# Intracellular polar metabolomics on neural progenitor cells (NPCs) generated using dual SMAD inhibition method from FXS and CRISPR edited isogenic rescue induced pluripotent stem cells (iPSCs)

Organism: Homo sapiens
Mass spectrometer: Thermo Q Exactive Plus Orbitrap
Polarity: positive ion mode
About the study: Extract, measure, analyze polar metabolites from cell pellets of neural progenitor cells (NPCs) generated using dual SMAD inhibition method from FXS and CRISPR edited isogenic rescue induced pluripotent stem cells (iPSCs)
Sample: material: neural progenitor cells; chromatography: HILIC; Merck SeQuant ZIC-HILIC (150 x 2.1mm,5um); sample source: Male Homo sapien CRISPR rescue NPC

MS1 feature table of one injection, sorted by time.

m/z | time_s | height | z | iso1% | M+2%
296.045 | 677 | 4.2e4 | - | - | -
263.087 | 678 | 1.5e5 | - | - | -
351.151 | 678 | 1.2e5 | - | - | -
119.086 | 678 | 9.1e4 | - | - | -
120.066 | 678 | 6.0e4 | - | - | -
129.055 | 678 | 5.4e4 | - | - | -
150.055 | 678 | 5.4e4 | - | - | -
527.942 | 678 | 5.3e4 | - | - | -
123.060 | 678 | 4.7e4 | - | - | -
618.198 | 678 | 4.3e4 | - | - | -
240.142 | 678 | 4.1e4 | - | - | -
140.021 | 678 | 3.2e4 | - | - | -
95.061 | 680 | 6.9e5 | - | - | -
306.093 | 680 | 5.5e5 | 1 | 13 | -
505.960 | 680 | 5.5e5 | 1 | 25 | 18
328.075 | 680 | 1.0e5 | - | - | -
114.078 | 680 | 5.7e4 | - | - | -
126.066 | 680 | 4.8e4 | - | - | -
89.060 | 680 | 4.8e4 | - | - | -
137.107 | 680 | 4.7e4 | - | - | -
603.938 | 680 | 4.7e4 | - | - | -
278.248 | 680 | 4.4e4 | - | - | -
178.086 | 680 | 4.0e4 | - | - | -
112.040 | 681 | 5.8e4 | - | - | -
522.988 | 681 | 5.8e4 | - | - | -
180.113 | 681 | 5.1e4 | - | - | -
128.143 | 681 | 4.6e4 | - | - | -
168.102 | 681 | 4.2e4 | - | - | -
144.138 | 683 | 6.5e5 | 1 | 9 | -
193.097 | 683 | 1.5e5 | - | - | -
192.113 | 683 | 1.0e5 | - | - | -
165.113 | 683 | 6.5e4 | - | - | -
190.097 | 683 | 5.4e4 | - | - | -
123.051 | 683 | 5.0e4 | - | - | -
156.065 | 683 | 4.9e4 | - | - | -
184.097 | 683 | 3.9e4 | - | - | -
195.076 | 683 | 3.9e4 | - | - | -
147.084 | 683 | 3.8e4 | - | - | -
154.050 | 683 | 3.7e4 | - | - | -
91.055 | 684 | 9.6e4 | - | - | -
133.097 | 686 | 6.0e5 | - | - | -
143.048 | 686 | 8.0e4 | - | - | -
177.095 | 686 | 4.4e4 | - | - | -
116.071 | 687 | 7.1e5 | 1 | 6 | -
429.278 | 687 | 3.5e4 | - | - | -
148.108 | 690 | 5.7e4 | - | - | -
163.144 | 690 | 5.1e4 | - | - | -
424.101 | 691 | 3.7e5 | 1 | 17 | -
165.070 | 691 | 4.6e4 | - | - | -
128.107 | 691 | 4.3e4 | - | - | -
115.087 | 693 | 5.4e5 | - | - | -
112.051 | 693 | 3.8e5 | - | - | -
197.128 | 693 | 1.1e5 | - | - | -
180.102 | 693 | 7.1e4 | - | - | -
105.106 | 693 | 6.5e4 | - | - | -
196.116 | 693 | 6.2e4 | - | - | -
136.067 | 693 | 5.3e4 | - | - | -
446.084 | 693 | 4.6e4 | - | - | -
71.069 | 693 | 3.9e4 | - | - | -
156.991 | 694 | 5.9e4 | - | - | -
176.139 | 694 | 4.2e4 | - | - | -
298.197 | 694 | 4.2e4 | - | - | -
278.995 | 694 | 3.8e4 | - | - | -
150.055 | 694 | 3.7e4 | - | - | -
185.128 | 696 | 3.7e5 | 2 | 23 | -
88.073 | 696 | 8.2e4 | - | - | -
150.074 | 696 | 3.4e4 | - | - | -
150.077 | 697 | 1.5e5 | - | - | -
118.082 | 697 | 9.7e4 | - | - | -
306.075 | 697 | 8.3e4 | - | - | -
150.112 | 697 | 5.5e4 | - | - | -
203.102 | 697 | 4.8e4 | - | - | -
223.108 | 697 | 4.8e4 | - | - | -
122.060 | 697 | 4.7e4 | - | - | -
188.139 | 697 | 4.4e4 | - | - | -
231.181 | 697 | 4.3e4 | - | - | -
122.097 | 697 | 4.3e4 | - | - | -
205.097 | 697 | 3.8e4 | - | - | -
152.118 | 699 | 2.3e5 | - | - | -
91.054 | 699 | 9.5e4 | - | - | -
142.948 | 699 | 7.2e4 | - | - | -
218.129 | 699 | 6.6e4 | - | - | -
89.073 | 699 | 5.0e4 | - | - | -
179.990 | 699 | 4.8e4 | - | - | -
129.139 | 699 | 4.7e4 | - | - | -
252.192 | 699 | 4.7e4 | - | - | -
248.196 | 699 | 3.4e4 | - | - | -
126.103 | 700 | 3.6e5 | - | - | -
203.175 | 700 | 2.6e5 | - | - | -
156.042 | 700 | 1.6e5 | - | - | -
146.165 | 700 | 1.4e5 | - | - | -
205.004 | 700 | 5.0e4 | - | - | -
313.175 | 700 | 4.4e4 | - | - | -
186.112 | 700 | 3.9e4 | - | - | -
120.081 | 700 | 3.9e4 | - | - | -
132.089 | 700 | 3.2e4 | - | - | -
280.983 | 702 | 1.0e5 | - | - | -
179.129 | 702 | 9.8e4 | - | - | -
191.186 | 702 | 8.7e4 | - | - | -
189.135 | 702 | 8.3e4 | - | - | -
201.972 | 702 | 8.2e4 | - | - | -
330.073 | 702 | 6.6e4 | - | - | -
118.134 | 702 | 4.9e4 | - | - | -
112.112 | 702 | 4.7e4 | - | - | -
192.138 | 702 | 4.3e4 | - | - | -
172.133 | 702 | 4.0e4 | - | - | -
296.045 | 702 | 3.7e4 | - | - | -
181.031 | 703 | 9.1e4 | - | - | -
621.443 | 703 | 6.2e4 | - | - | -
206.067 | 703 | 4.6e4 | - | - | -
123.060 | 703 | 4.3e4 | - | - | -
238.176 | 703 | 3.5e4 | - | - | -
357.249 | 706 | 3.4e5 | 1 | 20 | -
118.083 | 706 | 6.2e4 | - | - | -
128.954 | 706 | 5.2e4 | - | - | -
133.079 | 706 | 5.1e4 | - | - | -
142.134 | 706 | 4.6e4 | - | - | -
103.123 | 706 | 3.8e4 | - | - | -
91.054 | 707 | 9.2e4 | - | - | -
365.207 | 707 | 4.2e4 | - | - | -
157.028 | 707 | 3.7e4 | - | - | -
97.029 | 709 | 1.4e5 | - | - | -
161.128 | 709 | 1.2e5 | - | - | -
626.099 | 709 | 5.9e4 | - | - | -
140.107 | 709 | 5.6e4 | - | - | -
213.639 | 709 | 5.3e4 | - | - | -
127.050 | 709 | 4.6e4 | - | - | -
383.217 | 709 | 4.3e4 | - | - | -
148.087 | 709 | 4.2e4 | - | - | -
219.105 | 709 | 3.8e4 | - | - | -
422.035 | 710 | 2.1e5 | - | - | -
581.041 | 710 | 1.6e5 | - | - | -
598.067 | 712 | 4.5e5 | 1 | 20 | -
603.025 | 712 | 1.1e5 | - | - | -
250.038 | 712 | 7.0e4 | - | - | -
136.067 | 712 | 5.4e4 | - | - | -
137.107 | 712 | 5.1e4 | - | - | -
333.168 | 712 | 3.9e4 | - | - | -
91.054 | 713 | 8.7e4 | - | - | -
268.118 | 713 | 7.9e4 | - | - | -
212.105 | 713 | 5.1e4 | - | - | -
180.138 | 713 | 4.2e4 | - | - | -
213.094 | 713 | 4.1e4 | - | - | -
525.001 | 715 | 1.4e5 | - | - | -
202.107 | 715 | 6.2e4 | - | - | -
123.060 | 715 | 5.4e4 | - | - | -
136.067 | 715 | 4.5e4 | - | - | -
563.977 | 716 | 3.1e5 | 1 | 22 | 19
586.994 | 716 | 1.7e5 | 1 | 28 | -
221.017 | 716 | 5.4e4 | - | - | -
227.102 | 716 | 5.0e4 | - | - | -
158.117 | 716 | 4.8e4 | - | - | -
165.070 | 716 | 4.7e4 | - | - | -
168.102 | 716 | 4.4e4 | - | - | -
117.066 | 716 | 4.0e4 | - | - | -
268.084 | 716 | 3.5e4 | - | - | -
130.123 | 716 | 3.4e4 | - | - | -
243.157 | 717 | 3.3e5 | 2 | 27 | -
545.965 | 717 | 3.1e5 | 1 | 27 | 21
73.077 | 717 | 4.3e4 | - | - | -
132.089 | 717 | 3.8e4 | - | - | -
220.133 | 719 | 6.7e4 | - | - | -
142.052 | 719 | 6.1e4 | - | - | -
562.993 | 719 | 5.0e4 | - | - | -
75.094 | 719 | 3.5e4 | - | - | -
744.770 | 720 | 1.4e5 | - | - | -
118.082 | 720 | 8.8e4 | - | - | -
818.945 | 720 | 8.7e4 | - | - | -
819.146 | 720 | 6.4e4 | - | - | -
643.943 | 720 | 4.6e4 | - | - | -
205.004 | 720 | 4.3e4 | - | - | -
204.123 | 720 | 4.2e4 | - | - | -
744.496 | 722 | 1.3e5 | - | - | -
91.055 | 722 | 9.5e4 | - | - | -
269.211 | 722 | 4.3e4 | - | - | -
168.138 | 722 | 4.2e4 | - | - | -
164.128 | 722 | 3.6e4 | - | - | -
152.057 | 723 | 2.2e5 | - | - | -
744.860 | 723 | 1.3e5 | - | - | -
744.952 | 723 | 9.7e4 | - | - | -
180.113 | 723 | 4.6e4 | - | - | -
172.112 | 723 | 4.3e4 | - | - | -
163.144 | 723 | 3.9e4 | - | - | -
744.679 | 725 | 1.4e5 | - | - | -
197.008 | 725 | 6.0e4 | - | - | -
828.421 | 725 | 5.8e4 | - | - | -
142.026 | 725 | 3.8e4 | - | - | -
222.112 | 726 | 7.2e4 | - | - | -
216.087 | 726 | 4.7e4 | - | - | -
282.119 | 726 | 3.3e4 | - | - | -
123.060 | 728 | 5.1e4 | - | - | -
148.108 | 728 | 5.0e4 | - | - | -
278.995 | 728 | 4.3e4 | - | - | -
220.925 | 729 | 7.4e4 | - | - | -
128.954 | 729 | 6.4e4 | - | - | -
180.044 | 729 | 5.7e4 | - | - | -
112.112 | 729 | 4.4e4 | - | - | -
325.160 | 730 | 8.8e4 | - | - | -
105.122 | 730 | 5.8e4 | - | - | -
180.065 | 730 | 4.8e4 | - | - | -
179.990 | 730 | 4.7e4 | - | - | -
101.060 | 730 | 4.6e4 | - | - | -
231.181 | 730 | 4.3e4 | - | - | -
178.035 | 730 | 4.1e4 | - | - | -
240.142 | 730 | 3.6e4 | - | - | -
129.139 | 732 | 6.4e4 | - | - | -
147.092 | 732 | 4.4e4 | - | - | -
84.012 | 732 | 3.7e4 | - | - | -
256.983 | 732 | 3.6e4 | - | - | -
222.181 | 733 | 7.6e4 | - | - | -
89.073 | 733 | 6.0e4 | - | - | -
128.107 | 733 | 5.7e4 | - | - | -
136.056 | 733 | 5.2e4 | - | - | -
311.945 | 733 | 3.3e4 | - | - | -
142.097 | 735 | 1.4e5 | - | - | -
165.070 | 735 | 4.9e4 | - | - | -
140.126 | 735 | 4.1e4 | - | - | -
150.055 | 735 | 4.1e4 | - | - | -
71.069 | 735 | 3.9e4 | - | - | -
105.106 | 736 | 6.2e4 | - | - | -
133.079 | 736 | 4.4e4 | - | - | -
145.049 | 736 | 4.3e4 | - | - | -
152.082 | 736 | 4.1e4 | - | - | -
237.163 | 736 | 3.9e4 | - | - | -
91.054 | 738 | 8.8e4 | - | - | -
122.006 | 738 | 7.6e4 | - | - | -
252.192 | 738 | 7.0e4 | - | - | -
118.091 | 738 | 6.4e4 | - | - | -
174.160 | 738 | 5.5e4 | - | - | -
118.134 | 738 | 5.5e4 | - | - | -
160.181 | 738 | 4.5e4 | - | - | -
139.988 | 738 | 4.4e4 | - | - | -
126.103 | 739 | 3.3e5 | - | - | -
146.165 | 739 | 2.3e5 | - | - | -
191.187 | 739 | 9.6e4 | - | - | -
183.080 | 739 | 8.6e4 | - | - | -
116.127 | 739 | 6.2e4 | - | - | -
73.077 | 739 | 4.2e4 | - | - | -
248.197 | 739 | 3.6e4 | - | - | -
298.197 | 741 | 7.6e4 | - | - | -
132.089 | 741 | 4.1e4 | - | - | -
105.106 | 742 | 7.8e4 | - | - | -
210.108 | 742 | 6.9e4 | - | - | -
828.422 | 742 | 6.1e4 | - | - | -
255.155 | 742 | 4.2e4 | - | - | -
272.185 | 742 | 3.6e4 | - | - | -
316.190 | 743 | 1.3e5 | - | - | -
255.097 | 743 | 9.7e4 | - | - | -
330.073 | 743 | 5.0e4 | - | - | -
407.054 | 745 | 8.8e4 | - | - | -
168.113 | 745 | 6.3e4 | - | - | -
182.024 | 745 | 5.5e4 | - | - | -
96.064 | 745 | 5.3e4 | - | - | -
191.102 | 746 | 3.9e5 | 1 | 9 | -
401.049 | 746 | 1.1e5 | - | - | -
268.118 | 746 | 9.2e4 | - | - | -
212.105 | 746 | 6.6e4 | - | - | -
216.632 | 746 | 6.1e4 | - | - | -
123.060 | 746 | 5.9e4 | - | - | -
136.067 | 746 | 5.3e4 | - | - | -
828.254 | 746 | 5.2e4 | - | - | -
122.085 | 746 | 4.8e4 | - | - | -
309.094 | 748 | 8.4e4 | - | - | -
490.151 | 748 | 6.4e4 | - | - | -
212.212 | 748 | 5.5e4 | - | - | -
387.070 | 748 | 5.0e4 | - | - | -
360.032 | 749 | 3.9e5 | - | - | -
468.182 | 749 | 1.9e5 | - | - | -
386.074 | 749 | 8.1e4 | - | - | -
174.040 | 749 | 7.7e4 | - | - | -
681.093 | 749 | 6.7e4 | - | - | -
175.108 | 749 | 6.7e4 | - | - | -
687.107 | 749 | 6.4e4 | - | - | -
128.090 | 749 | 4.9e4 | - | - | -
219.105 | 749 | 4.0e4 | - | - | -
258.061 | 751 | 8.1e5 | - | - | -
194.045 | 751 | 7.2e5 | 1 | 10 | -
212.055 | 751 | 6.2e5 | 1 | 9 | -
84.045 | 751 | 3.7e5 | - | - | -
240.050 | 751 | 3.4e5 | - | - | -
176.034 | 751 | 1.2e5 | - | - | -
268.045 | 751 | 1.1e5 | - | - | -
445.111 | 751 | 1.1e5 | - | - | -
166.050 | 751 | 1.1e5 | - | - | -
222.040 | 751 | 9.9e4 | - | - | -
138.018 | 751 | 9.6e4 | - | - | -
156.029 | 751 | 8.6e4 | - | - | -
422.035 | 751 | 8.4e4 | - | - | -
80.519 | 751 | 7.5e4 | - | - | -
388.341 | 751 | 6.0e4 | - | - | -
154.097 | 751 | 5.4e4 | - | - | -
168.102 | 751 | 5.1e4 | - | - | -
203.102 | 751 | 4.8e4 | - | - | -
400.053 | 752 | 1.0e5 | - | - | -
555.146 | 752 | 9.3e4 | - | - | -
409.145 | 752 | 5.8e4 | - | - | -
150.055 | 752 | 5.1e4 | - | - | -
385.072 | 754 | 3.2e5 | - | - | -
148.060 | 754 | 2.0e5 | - | - | -
222.116 | 754 | 1.6e5 | - | - | -
361.036 | 754 | 6.8e4 | - | - | -
150.091 | 754 | 5.9e4 | - | - | -
225.123 | 754 | 5.1e4 | - | - | -
112.040 | 754 | 4.4e4 | - | - | -
442.022 | 755 | 8.2e4 | - | - | -
330.073 | 755 | 4.9e4 | - | - | -
184.097 | 755 | 4.7e4 | - | - | -
366.040 | 756 | 1.1e5 | - | - | -
184.108 | 756 | 5.5e4 | - | - | -
164.118 | 758 | 1.2e5 | - | - | -
179.154 | 758 | 9.4e4 | - | - | -
198.124 | 758 | 7.7e4 | - | - | -
211.144 | 758 | 5.2e4 | - | - | -
273.653 | 758 | 5.0e4 | - | - | -
137.107 | 758 | 4.5e4 | - | - | -
192.138 | 758 | 4.1e4 | - | - | -
250.051 | 759 | 1.5e5 | - | - | -
91.054 | 759 | 8.9e4 | - | - | -
105.106 | 759 | 6.2e4 | - | - | -
89.060 | 759 | 5.6e4 | - | - | -
192.065 | 759 | 4.9e4 | - | - | -
140.118 | 761 | 6.0e5 | - | - | -
714.892 | 761 | 1.5e5 | - | - | -
714.474 | 761 | 1.2e5 | - | - | -
186.076 | 761 | 6.2e4 | - | - | -
165.113 | 761 | 5.7e4 | - | - | -
779.791 | 762 | 1.5e5 | - | - | -
192.102 | 762 | 8.4e4 | - | - | -
204.123 | 762 | 4.8e4 | - | - | -
278.995 | 762 | 4.5e4 | - | - | -
176.139 | 762 | 4.1e4 | - | - | -
84.012 | 762 | 3.9e4 | - | - | -
174.112 | 762 | 3.8e4 | - | - | -
239.106 | 764 | 1.5e5 | - | - | -
779.517 | 764 | 1.2e5 | - | - | -
714.390 | 764 | 7.3e4 | - | - | -
180.044 | 764 | 5.2e4 | - | - | -
215.158 | 764 | 4.6e4 | - | - | -
255.155 | 764 | 3.9e4 | - | - | -
714.808 | 765 | 2.2e5 | - | - | -
118.091 | 765 | 7.5e4 | - | - | -
123.060 | 765 | 6.2e4 | - | - | -
828.254 | 765 | 5.1e4 | - | - | -
168.138 | 765 | 4.8e4 | - | - | -
714.641 | 767 | 2.9e5 | - | - | -
714.557 | 767 | 1.8e5 | - | - | -
714.725 | 767 | 1.6e5 | - | - | -
779.699 | 767 | 1.2e5 | - | - | -
88.079 | 767 | 8.4e4 | - | - | -
857.567 | 767 | 6.8e4 | - | - | -
97.040 | 767 | 5.6e4 | - | - | -
206.081 | 767 | 4.9e4 | - | - | -
136.067 | 767 | 4.8e4 | - | - | -
188.139 | 767 | 4.7e4 | - | - | -
83.015 | 767 | 4.3e4 | - | - | -
714.976 | 768 | 1.4e5 | - | - | -
220.925 | 768 | 7.4e4 | - | - | -
178.035 | 768 | 5.2e4 | - | - | -
133.079 | 768 | 4.5e4 | - | - | -
180.138 | 768 | 4.4e4 | - | - | -
779.425 | 771 | 1.6e5 | - | - | -
715.224 | 771 | 3.8e4 | - | - | -
127.087 | 772 | 4.7e5 | - | - | -
779.607 | 772 | 2.2e5 | - | - | -
239.160 | 772 | 4.8e4 | - | - | -
132.089 | 772 | 4.1e4 | - | - | -
130.159 | 774 | 7.7e5 | - | - | -
142.134 | 774 | 4.9e4 | - | - | -
203.223 | 775 | 6.1e4 | - | - | -
417.376 | 775 | 5.7e4 | - | - | -
250.176 | 775 | 4.8e4 | - | - | -
157.028 | 775 | 3.1e4 | - | - | -
115.123 | 777 | 7.3e5 | - | - | -
175.113 | 777 | 2.6e5 | - | - | -
175.110 | 777 | 2.4e5 | - | - | -
312.212 | 777 | 1.5e5 | - | - | -
88.079 | 777 | 9.2e4 | - | - | -
175.095 | 777 | 8.7e4 | - | - | -
175.131 | 777 | 8.6e4 | - | - | -
208.165 | 777 | 5.1e4 | - | - | -
295.065 | 777 | 3.8e4 | - | - | -
150.077 | 778 | 1.7e5 | - | - | -
179.090 | 778 | 7.8e4 | - | - | -
231.181 | 778 | 5.2e4 | - | - | -
219.109 | 780 | 7.6e5 | 1 | 9 | -
176.116 | 780 | 7.1e5 | 1 | 9 | -
158.092 | 780 | 6.2e5 | - | - | -
70.066 | 780 | 5.9e5 | - | - | -
197.101 | 780 | 4.3e5 | - | - | -
238.114 | 780 | 2.6e5 | - | - | -
386.206 | 780 | 2.1e5 | - | - | -
157.108 | 780 | 1.4e5 | - | - | -
219.083 | 780 | 1.1e5 | - | - | -
237.081 | 780 | 8.6e4 | - | - | -
253.096 | 780 | 7.1e4 | - | - | -
391.052 | 780 | 6.0e4 | - | - | -
145.049 | 780 | 5.5e4 | - | - | -
371.212 | 780 | 5.3e4 | - | - | -
103.087 | 780 | 5.1e4 | - | - | -
152.082 | 780 | 4.6e4 | - | - | -
